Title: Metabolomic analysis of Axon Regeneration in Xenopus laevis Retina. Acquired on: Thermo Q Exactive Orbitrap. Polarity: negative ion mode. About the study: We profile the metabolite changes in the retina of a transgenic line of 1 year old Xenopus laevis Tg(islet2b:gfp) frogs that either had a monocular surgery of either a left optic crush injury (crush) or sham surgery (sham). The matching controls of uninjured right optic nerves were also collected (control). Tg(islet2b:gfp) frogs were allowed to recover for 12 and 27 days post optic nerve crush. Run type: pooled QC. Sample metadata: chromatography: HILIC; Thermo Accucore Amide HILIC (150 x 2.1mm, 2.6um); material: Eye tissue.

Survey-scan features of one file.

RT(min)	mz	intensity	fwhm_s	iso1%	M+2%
1.80	197.7800	5.7e3	12	-	-
1.80	490.0720	5.1e3	34	-	-
1.80	359.1100	4.9e3	20	-	-
1.80	286.0728	4.7e3	37	-	-
1.80	636.3696	3.9e3	20	-	-
1.80	164.8322	3.7e3	24	-	-
1.80	131.0353	3.5e3	20	-	-
1.80	273.8273	3.0e3	12	-	-
1.80	117.0195	2.9e3	20	-	-
1.80	492.0691	2.5e3	29	-	-
1.80	149.0098	2.3e3	7	-	-
1.80	137.0347	2.3e3	14	-	-
1.80	159.0655	2.1e3	26	-	-
1.80	256.8220	1.9e3	10	-	-
1.80	368.1217	1.8e3	16	-	-
1.80	71.5204	1.7e3	30	-	-
1.84	195.8143	2.1e4	37	-	-
1.84	135.9700	1.7e4	10	-	-
1.84	389.1207	1.5e4	12	-	-
1.84	199.8083	1.2e4	37	-	-
1.84	119.9459	1.1e4	9	-	-
1.84	162.9392	9.2e3	18	-	-
1.84	137.0082	8.6e3	18	-	-
1.84	395.1406	6.3e3	14	-	-
1.84	209.9486	6.2e3	10	-	-
1.84	195.8178	5.3e3	37	-	-
1.84	231.9434	5.2e3	10	-	-
1.84	197.7968	4.5e3	22	-	-
1.84	248.9220	4.4e3	10	-	-
1.84	308.1714	3.6e3	19	-	-
1.84	89.0231	3.5e3	26	-	-
1.84	183.0366	3.4e3	14	-	-
1.84	199.7767	3.0e3	22	-	-
1.84	197.8209	3.0e3	24	-	-
1.84	112.9731	2.6e3	30	-	-
1.84	167.9311	2.2e3	14	-	-
1.84	174.0150	2.1e3	14	-	-
1.84	275.8244	2.0e3	45	-	-
1.84	181.8383	1.8e3	12	-	-
1.84	197.8469	1.7e3	12	-	-
1.84	333.7999	1.6e3	12	-	-
1.84	194.8552	1.6e3	14	-	-
1.87	133.9907	4.7e3	16	-	-
1.87	748.3595	3.3e3	24	-	-
1.87	199.7743	2.4e3	29	-	-
1.93	199.7997	1.8e4	24	-	-
1.93	195.8068	1.7e4	13	-	-
1.93	197.7328	4.7e3	16	-	-
1.93	195.7376	3.8e3	30	-	-
1.93	789.4887	1.6e3	12	-	-
1.93	197.8411	1.5e3	14	-	-
1.93	335.7969	1.2e3	8	-	-
1.93	87.7218	8.9e2	20	-	-
1.96	308.9982	1.1e3	15	-	-
2.00	144.9225	3.3e3	12	-	-
2.03	207.9184	2.2e4	8	-	-
2.03	146.9379	2.2e4	8	-	-
2.03	224.9088	2.1e4	8	-	-
2.03	178.9766	2.1e4	10	-	-
2.03	246.8052	1.8e4	8	-	-
2.03	240.9022	1.7e4	8	-	-
2.03	168.8864	1.6e4	8	-	-
2.03	189.9312	1.3e4	10	-	-
2.03	188.8943	1.1e4	8	-	-
2.03	195.9057	9.7e3	12	-	-
2.03	122.8931	9.4e3	10	-	-
2.03	215.8770	6.6e3	8	-	-
2.03	148.9516	5.7e3	18	-	-
2.03	265.8777	5.6e3	10	-	-
2.03	170.8836	5.2e3	12	-	-
2.03	206.9215	3.9e3	27	-	-
2.03	218.8812	2.9e3	10	-	-
2.03	124.8901	2.8e3	10	-	-
2.03	156.8724	2.6e3	20	-	-
2.03	172.1104	1.6e3	18	-	-
2.03	196.8925	1.5e3	16	-	-
2.06	84.9894	2.7e3	18	-	-
2.06	118.9914	1.3e3	23	-	-
2.06	163.9849	1.3e3	23	-	-
2.06	345.9826	1.2e3	28	-	-
2.09	177.8649	5.9e3	12	-	-
2.09	169.8328	4.1e3	34	-	-
2.12	194.9881	1.5e4	18	-	-
2.12	197.8026	1.5e4	12	-	-
2.12	105.9593	1.5e4	25	-	-
2.12	195.8155	1.2e4	12	-	-
2.12	167.8360	6.7e3	32	-	-
2.12	199.8090	6.4e3	6	-	-
2.12	288.0876	3.6e3	23	-	-
2.12	179.8632	2.7e3	12	-	-
2.12	200.8714	2.3e3	27	-	-
2.12	131.0352	1.8e3	12	-	-
2.12	171.8313	1.7e3	23	-	-
2.12	87.7239	1.6e3	20	-	-
2.16	176.8167	2.3e4	6	-	-
2.16	134.8936	7.2e3	6	-	-
2.16	199.8100	6.2e3	20	-	-
2.16	87.7230	1.6e3	20	-	-
2.16	136.8649	1.4e3	10	-	-
2.20	80.9155	2.1e4	6	-	-
2.20	78.9176	2.0e4	8	-	-
2.20	331.6553	1.4e4	10	-	-
2.20	283.7099	1.3e4	6	-	-
2.20	289.7030	1.1e4	6	-	-
2.20	834.5088	7.8e3	6	47	-
2.23	129.9748	2.3e4	21	-	-
2.23	142.8957	2.3e4	15	-	-
2.23	224.9086	2.2e4	8	-	-
2.23	235.9261	2.0e4	17	-	-
2.23	336.8592	1.9e4	8	-	-
2.23	248.9606	1.8e4	19	-	-
2.23	182.8962	1.7e4	17	-	-
2.23	232.7634	1.6e4	8	-	-
2.23	258.9161	1.4e4	10	-	-
2.23	188.9326	1.3e4	10	-	-
2.23	234.7615	1.2e4	10	-	-
2.23	136.9089	1.2e4	17	-	-
2.23	230.7662	1.2e4	10	-	-
2.23	199.8865	1.1e4	17	-	-
2.23	326.8302	1.0e4	8	-	-
2.23	210.8837	8.8e3	35	-	-
2.23	126.8800	8.3e3	17	-	-
2.23	196.9466	7.9e3	17	-	-
2.23	159.8860	7.6e3	17	-	-
2.23	253.7727	7.4e3	8	-	-
2.23	132.8639	7.3e3	21	-	-
2.23	255.7706	7.3e3	8	-	-
2.23	248.8872	6.9e3	10	-	-
2.23	264.9347	5.9e3	26	-	-
2.23	179.9022	5.4e3	26	-	-
2.23	152.9246	5.4e3	42	-	-
2.23	128.8771	5.2e3	30	-	-
2.23	197.9628	5.0e3	25	-	-
2.23	236.7587	4.2e3	10	-	-
2.23	312.7315	4.2e3	15	-	-
2.23	153.8992	3.7e3	15	-	-
2.23	316.8014	3.7e3	13	-	-
2.23	332.9224	3.3e3	33	-	-
2.23	178.9037	2.9e3	29	-	-
2.23	112.9524	2.7e3	39	-	-
2.23	286.0726	2.7e3	15	-	-
2.23	789.4556	2.5e3	11	-	-
2.23	275.9064	2.5e3	19	-	-
2.23	214.8743	2.2e3	15	-	-
2.23	171.8704	2.1e3	43	-	-
2.23	163.8721	1.6e3	16	-	-
2.26	244.8068	2.0e4	33	-	-
2.26	246.8051	1.5e4	30	-	-
2.26	248.8023	6.1e3	8	-	-
2.26	203.8183	4.6e3	15	-	-
2.26	158.8699	2.9e3	10	-	-
2.26	242.8994	2.9e3	10	-	-
2.29	138.0046	1.8e4	19	-	-
2.29	210.8670	4.0e3	19	-	-
2.29	332.1232	3.3e3	30	-	-
2.29	286.0911	2.9e3	13	-	-
2.29	87.7173	1.7e3	15	-	-
2.29	312.1723	1.3e3	19	-	-
2.32	135.9700	2.3e4	15	-	-
2.32	159.8779	2.1e4	19	-	-
2.32	258.8297	2.1e4	11	-	-
2.32	260.8277	2.0e4	11	-	-
2.32	186.8971	1.8e4	15	-	-
2.32	226.8238	1.5e4	13	-	-
2.32	161.8750	1.4e4	19	-	-
2.32	166.8325	1.1e4	29	-	-
2.32	298.9432	1.1e4	33	-	-
2.32	265.8775	8.6e3	17	-	-
2.32	161.8417	8.5e3	39	-	-
2.32	268.7773	7.7e3	13	-	-
2.32	238.8582	7.7e3	11	-	-
2.32	276.7139	6.3e3	18	-	-
2.32	229.8151	5.9e3	11	-	-
2.32	266.7797	5.8e3	11	-	-
2.32	387.0783	4.6e3	38	-	-
2.32	408.1795	4.5e3	21	-	-
2.32	183.8478	4.3e3	19	-	-
2.32	240.8553	4.0e3	13	-	-
2.32	251.7870	3.9e3	15	-	-
2.32	299.7205	3.9e3	18	-	-
2.32	384.9358	3.7e3	28	-	-
2.32	165.9023	3.4e3	34	-	-
2.32	262.7669	3.0e3	18	-	-
2.32	272.7495	2.6e3	18	-	-
2.32	168.8749	2.2e3	26	-	-
2.32	267.8746	2.1e3	17	-	-
2.32	216.8217	2.0e3	21	-	-
2.32	235.0786	1.6e3	26	-	-
2.32	250.8842	1.6e3	15	-	-
2.32	112.9909	1.6e3	23	-	-
2.37	142.8957	2.3e4	11	-	-
2.37	203.8194	2.0e4	20	-	-
2.37	105.9593	1.8e4	20	-	-
2.37	283.7100	1.5e4	20	-	-
2.37	237.7650	1.2e4	29	-	-
2.37	289.7030	1.1e4	18	-	-
2.37	250.7390	6.1e3	18	-	-
2.37	268.7535	5.5e3	18	-	-
2.37	316.9482	5.5e3	19	-	-
2.37	247.7495	5.2e3	29	-	-
